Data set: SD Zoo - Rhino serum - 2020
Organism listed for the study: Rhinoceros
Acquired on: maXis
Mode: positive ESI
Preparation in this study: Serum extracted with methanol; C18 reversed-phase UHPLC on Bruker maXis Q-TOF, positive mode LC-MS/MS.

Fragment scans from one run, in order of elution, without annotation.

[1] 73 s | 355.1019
strong (>30%): 147.044 163.039
medium (5-30%): 119.050 145.028 178.074 146.060 164.043 135.043 117.035 224.077 148.050 138.056 91.055 123.044
weak (<5%): 137.059 245.081 188.068 220.058 259.103 236.082 175.076 177.063

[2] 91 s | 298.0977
strong (>30%): 136.061 164.093
medium (5-30%): 165.096 137.064 122.064
weak (<5%): 163.080 141.071 152.054 179.035 105.030 121.055 121.027 146.059 147.051 144.094 207.088

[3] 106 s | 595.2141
strong (>30%): 166.086 295.129 120.081
medium (5-30%): 278.103 296.133 167.090 232.096 130.051
weak (<5%): 186.091 149.059 279.104 121.082

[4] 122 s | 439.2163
strong (>30%): 147.043
medium (5-30%): 181.087 439.219 241.105 223.095 204.040 192.075 148.049 278.103 119.052 145.064 108.045 208.057 114.099 124.083 137.059 180.073 260.130 238.073 402.183 186.035 436.180

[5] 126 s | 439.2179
strong (>30%): 147.044 439.218 181.087
medium (5-30%): 192.078 223.096 277.168 241.108 148.049 186.032 182.091 218.119 156.013 260.138 254.103 208.058 97.032 114.107 145.051
weak (<5%): 226.081 195.103 207.104 167.070

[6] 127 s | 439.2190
strong (>30%): 147.044 181.087 439.219
medium (5-30%): 241.107 192.080 223.098 277.166 148.049 114.101 124.085 167.072 119.047 218.115 186.032 204.046 208.060 232.097
weak (<5%): 211.083 260.140 193.082 136.067 182.092

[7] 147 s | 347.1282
strong (>30%): 185.081 153.055 154.062
medium (5-30%): 137.059 329.115 125.059 330.116 105.032 211.086 301.128 239.079 170.057 150.069 345.142 172.060 285.086 347.133 186.087 146.061 299.091 235.085 169.075

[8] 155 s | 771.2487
strong (>30%): 771.252
medium (5-30%): 398.088 599.167 753.241 455.110 769.251 373.175 389.148 768.293 137.061 600.172 409.126 179.056 203.074 188.069 271.092 459.116 571.167 370.093 208.064 694.203 349.110

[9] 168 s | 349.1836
strong (>30%): 349.183 254.082 208.076
medium (5-30%): 331.131 118.087 329.110 212.105 168.080 222.085 301.121 171.091 211.087 137.061 230.118 225.070 184.111 167.073 170.063 239.081 283.109 258.119 182.100

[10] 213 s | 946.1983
strong (>30%): 271.060
medium (5-30%): 147.044 272.064 323.076 447.093 230.058 769.163 305.066
weak (<5%): 269.045 231.064 259.060 324.080 770.164 499.108 448.098 273.066 243.065 261.075

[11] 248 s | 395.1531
strong (>30%): 313.180 159.081
medium (5-30%): 314.184 224.166 160.085 310.237 252.150 157.103
weak (<5%): 392.243 267.174 95.087 292.225 145.065 260.169 210.147 81.072 137.061 185.097 315.181 393.276 107.085 135.081

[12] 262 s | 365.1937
strong (>30%): 365.193
weak (<5%): 363.182 363.214 346.237 105.071 145.101 119.084 147.115 93.070 121.102 91.054 107.087 348.251 191.070 349.245 161.099 131.088 206.094 133.097 135.083 328.219 149.060

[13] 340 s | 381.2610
strong (>30%): 381.261
medium (5-30%): 379.243 109.103 379.202 289.181 147.117 131.087 133.106 121.103 117.070 145.104 107.084 93.072 165.094 139.074 195.096 173.132 81.072 305.166 95.088 79.056 175.116

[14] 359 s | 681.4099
strong (>30%): 335.220
medium (5-30%): 336.223 367.246 333.205 367.210 679.441 365.230 365.195 366.234 337.234 369.182 371.195 366.198 678.430
weak (<5%): 368.250 249.110 334.207 237.113

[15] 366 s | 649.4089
strong (>30%): 333.204 335.220 337.235
medium (5-30%): 336.223 334.207 339.252 339.194 321.184 331.190
weak (<5%): 338.242 647.427 647.381 340.255 646.425 317.214

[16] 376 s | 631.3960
strong (>30%): 317.210 315.196 333.204 318.214
medium (5-30%): 334.208 337.236 335.218 316.200 187.112 319.222 337.178 365.231 299.199 321.204 339.192 338.242 322.202 339.249
weak (<5%): 629.461 293.211 323.148 323.217

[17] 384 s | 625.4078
strong (>30%): 622.029 331.189
medium (5-30%): 333.204 623.032 315.193 540.006 332.193
weak (<5%): 334.206 477.991 558.018 335.217 316.197 393.971 475.995 541.009 455.988 277.216 413.977

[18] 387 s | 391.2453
strong (>30%): 391.244
medium (5-30%): 121.099 93.072 335.185 131.085 163.116 107.084 353.203 79.055 161.132 105.072 135.117 389.260 147.119 145.100
weak (<5%): 109.101 95.088 81.070 157.096 351.184 116.068 186.137

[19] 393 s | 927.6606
strong (>30%): 353.200 335.190 595.404
medium (5-30%): 317.179 631.426 613.414 596.408 354.202 371.211 336.193 632.425 614.417 341.208
weak (<5%): 351.185 318.183 597.407 355.204 333.173 633.430 337.188 615.415 372.213

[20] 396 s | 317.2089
strong (>30%): 317.207
medium (5-30%): 159.118 105.071 107.086 145.098 147.116 297.139 93.068 121.099 217.159 81.071 151.112 91.056 146.999 79.055 123.116
weak (<5%): 131.085 133.103 301.223 144.087 189.128 94.071

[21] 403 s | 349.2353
strong (>30%): 349.235 347.221
medium (5-30%): 333.176 133.102 235.131 347.259 95.088 121.103 173.134 143.089 105.072 135.080 145.103 93.069 137.098

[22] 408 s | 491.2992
strong (>30%): 489.319 491.299 317.210 197.078
medium (5-30%): 195.099 488.314 318.215 333.205 335.226 247.125 147.117 198.084 109.103 157.099 433.295 277.215 353.199 135.116 119.084 333.177
weak (<5%): 121.103 151.077

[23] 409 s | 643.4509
strong (>30%): 351.250 349.235 317.209
medium (5-30%): 347.219 350.239 352.254 353.264 318.214 641.402 367.158 343.223
weak (<5%): 348.222 333.204 349.148 353.212 331.191 335.221 277.219

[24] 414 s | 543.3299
strong (>30%): 543.330
medium (5-30%): 265.104
weak (<5%): 541.313 499.337 541.361 109.103 277.217 295.150 209.077 135.119 191.069 251.121 317.210 95.086 123.041 227.125 173.131 123.082 267.123 119.086 181.123 221.114

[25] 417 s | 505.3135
strong (>30%): 211.094 505.313 317.209
medium (5-30%): 503.334 503.301 319.222 318.212 212.096 209.078
weak (<5%): 107.085 147.118 125.096 405.227 487.319 81.070 159.115 335.219 109.100 133.104 97.063 195.099 331.181

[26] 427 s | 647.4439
strong (>30%): 319.225 647.449 645.434 335.220
medium (5-30%): 320.229 351.196 351.250 347.221 644.424 348.223 333.203 321.234 336.224 349.203 353.223 349.229 627.422
weak (<5%): 353.160 337.228 315.196 352.254 352.197

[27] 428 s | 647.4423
strong (>30%): 319.224 647.448 645.435 335.219
medium (5-30%): 320.230 351.195 644.420 347.220 321.237 333.204 627.424 336.223 351.249 348.223 349.199
weak (<5%): 353.217 337.236 346.270 317.213 352.198 628.427 347.279

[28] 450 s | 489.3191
strong (>30%): 487.360
medium (5-30%): 211.093 489.317 195.100 317.204 209.081
weak (<5%): 213.104 255.121 123.041 147.119 193.082 135.116 173.136 95.088 223.095 169.083 179.106 149.098 181.126 486.327 236.167 335.217

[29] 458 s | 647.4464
strong (>30%): 645.432 647.448 335.219
medium (5-30%): 644.418 351.216 333.206 331.225 349.197 336.226 627.422 341.159 334.207 353.229 319.225 195.099
weak (<5%): 317.211 337.233 369.194 332.230 352.218 367.208 629.436

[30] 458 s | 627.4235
strong (>30%): 627.424 624.031 625.408 335.219
medium (5-30%): 331.225 613.444 317.211 333.202 353.231 319.224 277.214 611.422 331.188 315.193 553.220 624.398 123.042 329.172 351.217 609.420 323.198 181.084

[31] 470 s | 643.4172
strong (>30%): 643.419 641.401
medium (5-30%): 333.203 335.218 349.199 351.213 347.182 319.223 640.416 195.101 365.194 625.396 237.113 251.130 317.205 351.175 627.425 209.081 197.081 329.168 311.153 181.081

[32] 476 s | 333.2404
strong (>30%): 333.239
medium (5-30%): 109.065 81.071 107.087 95.087 109.101 223.091 170.997 277.141

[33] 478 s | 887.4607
strong (>30%): 887.462
weak (<5%): 885.571 884.559 383.205 885.461 884.492 293.213 341.202 325.215 884.648 209.075 211.089 384.201 773.388 611.428 271.112 181.084 883.566 123.038 283.113 869.438 267.124

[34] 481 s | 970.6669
strong (>30%): 970.666
weak (<5%): 967.634 968.646 209.081 337.160 277.215 295.229 367.173 123.043 457.204 211.133 968.544 513.226 137.056 659.412 379.282 177.127 493.238 967.732 517.262 690.411 437.208

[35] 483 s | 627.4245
strong (>30%): 627.421 317.209 624.032
medium (5-30%): 335.219 333.203 625.410 319.223 613.440 325.210 349.197 329.172 123.042 609.411 351.223 318.216 625.313 315.196 331.193 209.078 181.083 309.129 611.421

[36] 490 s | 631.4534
strong (>30%): 629.439 631.453 335.219
medium (5-30%): 317.210 628.427 319.225 353.232 336.224 333.204 237.108 318.216 123.044 195.100 351.214 349.201 321.241 337.233 295.155 181.084
weak (<5%): 611.440 137.056 277.216

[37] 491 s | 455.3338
strong (>30%): 455.336
medium (5-30%): 237.111 209.082 137.060 195.100 193.082 123.040 295.153 253.137 281.135 279.120 181.082
weak (<5%): 121.062 139.069 325.164 163.073 197.080 125.096 166.062 141.128 307.149

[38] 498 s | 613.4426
strong (>30%): 613.445 595.432
medium (5-30%): 596.435 611.423 317.210 319.225 197.077 311.145 333.200
weak (<5%): 237.110 193.085 611.355 163.072 307.154 181.086 611.296 223.092 207.099 597.425 195.101 318.211 610.417

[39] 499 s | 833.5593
strong (>30%): 833.560
weak (<5%): 831.561 311.153 195.100 411.199 830.511 197.078 255.120 295.155 193.081 123.040 267.122 325.157 457.239 225.108 237.110 471.214 209.078 301.209 830.565 335.218 399.201

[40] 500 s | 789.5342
strong (>30%): 789.534
weak (<5%): 237.106 787.550 413.183 123.041 385.181 399.201 211.098 137.060 786.514 197.082 309.279 181.079 383.213 369.183 363.169 253.101 223.099 329.163 311.152 415.187 787.437

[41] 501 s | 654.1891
strong (>30%): 594.169 596.168 595.171
medium (5-30%): 597.172 494.154 309.279 521.143
weak (<5%): 495.157 496.149 654.190 214.143 196.133 522.146 537.172 598.177 181.082 523.146 295.116 137.058 651.420

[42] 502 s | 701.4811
strong (>30%): 701.479
weak (<5%): 323.146 123.042 209.079 237.110 267.122 385.180 325.164 310.283 381.181 699.469 181.086 137.058 699.355 195.100 667.415 699.415 251.130 341.150 311.152 133.095 197.082

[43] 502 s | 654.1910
strong (>30%): 594.170 596.167 595.171
medium (5-30%): 309.279 494.152 597.169 496.154
weak (<5%): 495.147 310.283 521.136 522.146 539.175 181.083 197.080 123.040

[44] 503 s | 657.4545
strong (>30%): 657.454
medium (5-30%): 594.170 596.169 595.173
weak (<5%): 597.169 494.152 495.160 123.042 496.150 655.418 625.404 197.077 251.126 598.177 209.080 493.113 523.144 654.422 179.069 351.177 251.088 309.165

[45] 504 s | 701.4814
strong (>30%): 701.480
medium (5-30%): 341.156 699.449 123.043 237.113
weak (<5%): 197.078 223.092 193.087 339.178 251.125 195.099 137.059 295.153 281.135 181.082 353.160 699.348 329.155 209.079 341.197 335.214 179.070

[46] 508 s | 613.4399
strong (>30%): 613.436 611.425
medium (5-30%): 335.217 317.206 123.041 611.305 181.084 237.108 223.094 315.193 319.228
weak (<5%): 253.142 597.441 341.155 137.057 307.150 255.119 193.084 336.227 295.124 311.145 179.067

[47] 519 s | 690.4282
strong (>30%): 690.430
medium (5-30%): 329.160 195.099 687.474 123.041 653.432 223.091 255.117
weak (<5%): 688.479 251.126 181.082 197.080 527.157 409.254 221.116 309.130 350.194 323.151 267.126 311.146 279.162 371.187

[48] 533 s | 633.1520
strong (>30%): 633.149 631.456
medium (5-30%): 357.068 195.100 197.076 295.153 630.444 137.057 356.072 181.085 358.070 329.159 369.187 285.009 325.163 253.137 630.281 161.092 237.109 211.092
weak (<5%): 445.336 339.186

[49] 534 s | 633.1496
strong (>30%): 633.149
medium (5-30%): 631.456 357.068 237.115 123.043 181.085 349.204 255.120 630.450
weak (<5%): 355.072 197.079 137.057 225.057 223.067 195.100 209.079 311.152 329.158 293.137 287.009 297.131 295.154

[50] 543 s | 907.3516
strong (>30%): 907.352
medium (5-30%): 123.043 209.089
weak (<5%): 269.138 903.641 425.220 184.890 193.087 457.206 198.862 367.168 239.122 82.944 615.450 191.025

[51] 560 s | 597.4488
strong (>30%): 597.450 319.223
medium (5-30%): 317.208 123.041 295.151 595.432 235.133 181.084 237.110 595.376 193.081 255.122 251.121 595.314 211.095 320.228 318.214 137.062 225.069 179.102 197.074 293.145

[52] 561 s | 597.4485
strong (>30%): 597.448
medium (5-30%): 317.208 123.043 319.219 595.441 209.076 195.099 237.107 197.082 311.147 335.145 235.133 595.309 239.127 595.387 223.094 320.227 337.161
weak (<5%): 594.411 177.089 181.087 295.154

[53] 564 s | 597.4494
strong (>30%): 597.447
medium (5-30%): 317.209 295.151 595.429 319.219 181.083
weak (<5%): 195.100 237.111 123.041 318.214 137.057 205.082 177.088 179.069 235.132 351.175 315.184 251.124 311.153 209.082 291.152 595.302

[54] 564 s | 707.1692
strong (>30%): 707.170
medium (5-30%): 357.070 197.079 223.063 299.072
weak (<5%): 355.070 356.065 285.009 361.026 705.518 225.042 209.080 371.100 123.041 301.053 225.063 73.049 227.036 343.015 705.417 223.094 255.117

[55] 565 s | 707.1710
strong (>30%): 707.169
medium (5-30%): 223.062 355.071 357.068 197.079 705.522 300.064 705.405 329.157 285.007 356.072 409.219 137.058 397.183 343.174 339.183 239.129 123.041 237.113
weak (<5%): 311.176 431.090 223.095

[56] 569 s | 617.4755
strong (>30%): 617.477 540.007 477.993 558.015 335.219
medium (5-30%): 475.994 615.453 455.990 393.972 195.099 413.979 415.975 457.984 331.952 181.084 614.450 125.991 317.213 209.080 289.948 291.934 237.110

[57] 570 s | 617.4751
strong (>30%): 617.476 540.005 477.992
medium (5-30%): 558.017 475.992 393.972 335.220 615.463 415.973 413.980 455.984 331.955 195.099 351.965 289.941 457.981 614.446 336.223 197.076 373.963 395.964 329.160

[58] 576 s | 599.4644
strong (>30%): 599.464
medium (5-30%): 319.223 597.449 597.322 197.079 237.112 181.085 209.078 195.099 267.120
weak (<5%): 295.154 123.042 321.234 317.208 597.398 311.143 251.127 320.227 323.153 235.095 137.056 425.212

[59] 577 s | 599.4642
strong (>30%): 599.464
medium (5-30%): 319.225 597.454 295.151
weak (<5%): 137.058 320.228 237.113 311.149 123.040 179.107 181.083 321.240 597.332 267.119 209.076 315.194 223.097 195.101 235.134 596.428 323.144 253.143

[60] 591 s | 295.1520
strong (>30%): 237.110 179.068
medium (5-30%): 295.153 195.098 235.092 123.041 293.178 180.068 235.132 293.138 159.119 137.062 238.111 123.080 221.115
weak (<5%): 90.976

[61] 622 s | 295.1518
strong (>30%): 237.109 179.068
medium (5-30%): 295.152 195.098 123.042 235.096 293.139 293.168 238.112 181.085 221.112
weak (<5%): 235.130 180.070 196.101 165.054 222.126

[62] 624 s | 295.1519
strong (>30%): 237.109 179.069
medium (5-30%): 195.100 123.041 235.092 295.149 293.138 180.072 181.081 235.133 221.118 238.113 196.102 207.098 177.089 137.058
weak (<5%): 163.072 222.119 239.085 263.123 113.060 130.080

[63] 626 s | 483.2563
strong (>30%): 123.042 237.109 181.084 295.150 483.261 209.080 179.067 481.269 193.084
medium (5-30%): 251.124 195.099 351.181 221.115 223.095 137.057 235.130 293.139 177.089 253.104 165.053 121.063 309.172
